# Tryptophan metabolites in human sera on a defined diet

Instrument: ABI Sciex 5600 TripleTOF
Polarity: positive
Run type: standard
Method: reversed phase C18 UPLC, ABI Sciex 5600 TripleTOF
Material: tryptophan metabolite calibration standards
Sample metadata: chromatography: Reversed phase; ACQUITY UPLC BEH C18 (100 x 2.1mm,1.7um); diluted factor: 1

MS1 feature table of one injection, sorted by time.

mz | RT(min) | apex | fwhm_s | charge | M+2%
137.147 | 10.66 | 4.2e1 | 18 | - | -
261.172 | 10.70 | 1.1e2 | 21 | - | -
169.106 | 10.73 | 1.7e2 | 16 | - | -
147.105 | 10.73 | 1.2e2 | 16 | - | -
167.126 | 10.73 | 1.1e2 | 18 | - | -
211.132 | 10.73 | 9.0e1 | 11 | - | -
132.001 | 10.73 | 8.4e1 | 28 | - | -
223.931 | 10.73 | 7.6e1 | 16 | - | -
108.054 | 10.73 | 5.9e1 | 16 | - | -
80.947 | 10.73 | 3.8e1 | 14 | - | -
183.095 | 10.77 | 1.1e2 | 30 | - | -
313.180 | 10.77 | 9.0e1 | 12 | - | -
158.101 | 10.77 | 7.8e1 | 23 | - | -
209.143 | 10.77 | 6.0e1 | 16 | - | -
187.944 | 10.77 | 5.5e1 | 14 | - | -
167.093 | 10.81 | 1.4e2 | 23 | - | -
124.052 | 10.81 | 8.0e1 | 64 | - | -
127.089 | 10.81 | 7.6e1 | 32 | - | -
130.173 | 10.81 | 5.4e1 | 21 | - | -
137.075 | 10.89 | 1.4e2 | 83 | - | -
245.914 | 10.89 | 1.3e2 | 60 | - | -
181.142 | 10.89 | 1.1e2 | 55 | - | -
177.183 | 10.89 | 8.9e1 | 41 | - | -
86.947 | 10.89 | 7.1e1 | 16 | - | -
163.129 | 10.93 | 1.2e2 | 25 | - | -
349.229 | 10.93 | 1.1e2 | 14 | - | -
268.135 | 10.93 | 8.4e1 | 14 | - | -
119.098 | 10.93 | 7.7e1 | 32 | - | -
213.170 | 10.96 | 1.5e2 | 37 | - | -
221.140 | 10.96 | 1.3e2 | 23 | - | -
301.180 | 10.96 | 1.2e2 | 21 | - | -
87.943 | 10.96 | 9.6e1 | 23 | - | -
250.211 | 10.96 | 9.6e1 | 28 | - | -
111.054 | 10.96 | 9.5e1 | 74 | - | -
200.096 | 10.96 | 9.0e1 | 14 | - | -
109.076 | 10.96 | 8.8e1 | 18 | - | -
355.155 | 10.96 | 8.6e1 | 25 | - | -
134.083 | 10.96 | 7.7e1 | 23 | - | -
311.191 | 10.96 | 6.9e1 | 21 | - | -
201.140 | 10.96 | 6.9e1 | 11 | - | -
